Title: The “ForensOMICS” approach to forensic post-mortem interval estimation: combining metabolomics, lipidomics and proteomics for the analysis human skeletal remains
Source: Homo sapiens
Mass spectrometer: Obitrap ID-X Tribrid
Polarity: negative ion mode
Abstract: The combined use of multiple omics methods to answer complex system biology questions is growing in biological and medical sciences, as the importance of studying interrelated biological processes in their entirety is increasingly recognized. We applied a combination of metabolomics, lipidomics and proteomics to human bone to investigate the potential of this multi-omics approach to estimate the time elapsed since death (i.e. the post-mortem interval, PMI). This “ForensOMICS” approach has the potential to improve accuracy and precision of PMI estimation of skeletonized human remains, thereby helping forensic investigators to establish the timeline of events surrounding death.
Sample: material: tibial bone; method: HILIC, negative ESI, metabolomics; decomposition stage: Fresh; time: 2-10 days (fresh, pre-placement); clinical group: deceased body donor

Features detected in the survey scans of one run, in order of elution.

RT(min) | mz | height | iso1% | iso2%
1.45 | 368.081 | 2.1e5 | 19 | -
1.46 | 616.350 | 2.1e5 | - | -
1.46 | 421.297 | 1.5e5 | 26 | -
1.46 | 451.309 | 5.2e4 | - | -
1.46 | 625.448 | 4.6e4 | 40 | -
1.46 | 648.368 | 4.3e4 | 48 | -
1.46 | 397.087 | 4.1e4 | - | -
1.47 | 569.334 | 1.0e5 | 42 | 14
1.47 | 421.278 | 6.5e4 | 19 | -
1.47 | 527.287 | 5.9e4 | 31 | -
1.47 | 730.436 | 5.0e4 | 70 | 30
1.47 | 422.111 | 4.4e4 | - | -
1.47 | 536.197 | 3.9e4 | 35 | -
1.47 | 377.248 | 3.7e4 | - | -
1.48 | 375.256 | 3.7e4 | - | -
1.49 | 403.286 | 1.9e5 | 24 | -
1.49 | 691.534 | 1.4e5 | 50 | 15
1.49 | 493.357 | 1.0e5 | 29 | -
1.49 | 511.174 | 1.0e5 | - | -
1.49 | 617.353 | 1.0e5 | 44 | 14
1.49 | 417.284 | 6.8e4 | - | -
1.49 | 377.243 | 5.1e4 | - | -
1.49 | 377.300 | 4.8e4 | - | -
1.49 | 763.573 | 4.2e4 | 49 | -
1.49 | 641.374 | 4.0e4 | 55 | -
1.50 | 405.302 | 9.8e4 | 29 | -
1.50 | 600.373 | 5.5e4 | 30 | -
1.52 | 675.387 | 1.7e5 | 48 | 22
1.52 | 528.164 | 4.5e4 | 48 | -
1.53 | 438.287 | 1.8e5 | 18 | -
1.53 | 633.340 | 1.7e5 | 42 | -
1.53 | 466.300 | 1.6e5 | 35 | -
1.53 | 561.301 | 1.4e5 | 38 | -
1.53 | 361.124 | 7.9e4 | - | -
1.53 | 586.325 | 6.2e4 | 49 | -
1.53 | 708.524 | 5.4e4 | 47 | -
1.53 | 456.342 | 3.9e4 | - | -
1.54 | 447.256 | 8.7e4 | - | -
1.55 | 473.253 | 1.3e5 | 25 | -
1.55 | 370.074 | 6.3e4 | - | -
1.55 | 1069.491 | 3.9e4 | - | -
1.55 | 447.264 | 7.4e4 | - | -
1.55 | 561.345 | 6.4e4 | - | -
1.55 | 407.167 | 6.1e4 | - | -
1.55 | 579.161 | 4.2e4 | - | -
1.55 | 1077.496 | 4.0e4 | 83 | -
1.55 | 489.265 | 3.9e4 | - | -
1.56 | 386.968 | 1.1e5 | - | -
1.56 | 396.268 | 4.7e4 | - | -
1.56 | 1115.520 | 4.6e4 | 75 | -
1.56 | 370.242 | 4.5e4 | - | -
1.56 | 994.967 | 3.8e4 | - | -
1.57 | 585.325 | 4.7e4 | - | -
1.57 | 1110.528 | 4.6e4 | - | -
1.58 | 1128.536 | 3.7e4 | - | -
1.58 | 1136.535 | 3.7e4 | - | -
1.59 | 490.287 | 1.1e5 | - | -
1.59 | 487.305 | 8.0e4 | - | -
1.59 | 863.397 | 5.9e4 | - | -
1.59 | 897.412 | 5.3e4 | - | -
1.59 | 1040.483 | 4.9e4 | - | -
1.60 | 726.383 | 1.6e5 | 49 | -
1.60 | 612.298 | 1.5e5 | - | -
1.60 | 684.336 | 1.5e5 | 51 | -
1.60 | 925.441 | 1.2e5 | 57 | -
1.60 | 637.327 | 8.2e4 | - | -
1.60 | 852.422 | 6.8e4 | - | -
1.60 | 881.411 | 6.2e4 | - | -
1.60 | 364.966 | 6.1e4 | - | -
1.60 | 982.463 | 5.7e4 | 60 | -
1.60 | 869.411 | 4.5e4 | - | -
1.60 | 431.227 | 3.9e4 | - | -
1.61 | 469.297 | 8.7e4 | - | -
1.61 | 517.355 | 7.6e4 | - | -
1.61 | 882.415 | 7.4e4 | - | -
1.61 | 535.383 | 7.2e4 | - | -
1.61 | 549.165 | 6.8e4 | - | -
1.61 | 420.990 | 4.0e4 | - | -
1.62 | 710.313 | 1.2e5 | - | -
1.62 | 616.350 | 1.0e5 | - | -
1.62 | 610.244 | 9.8e4 | - | -
1.62 | 771.366 | 7.7e4 | - | -
1.62 | 712.363 | 7.6e4 | - | -
1.62 | 811.395 | 6.7e4 | - | -
1.62 | 756.318 | 6.6e4 | - | -
1.62 | 691.534 | 6.3e4 | - | -
1.62 | 388.160 | 5.3e4 | - | -
1.62 | 401.216 | 5.1e4 | - | -
1.62 | 963.449 | 4.6e4 | - | -
1.62 | 950.462 | 4.2e4 | - | -
1.62 | 502.191 | 3.6e4 | - | -
1.63 | 519.370 | 2.2e5 | - | -
1.63 | 521.386 | 1.7e5 | - | -
1.63 | 553.223 | 1.7e5 | - | -
1.63 | 583.228 | 1.3e5 | - | -
1.63 | 526.206 | 1.3e5 | 45 | -
1.63 | 736.362 | 1.0e5 | - | -
1.63 | 507.371 | 9.1e4 | - | -
1.63 | 653.325 | 9.1e4 | - | -
1.63 | 469.205 | 8.8e4 | - | -
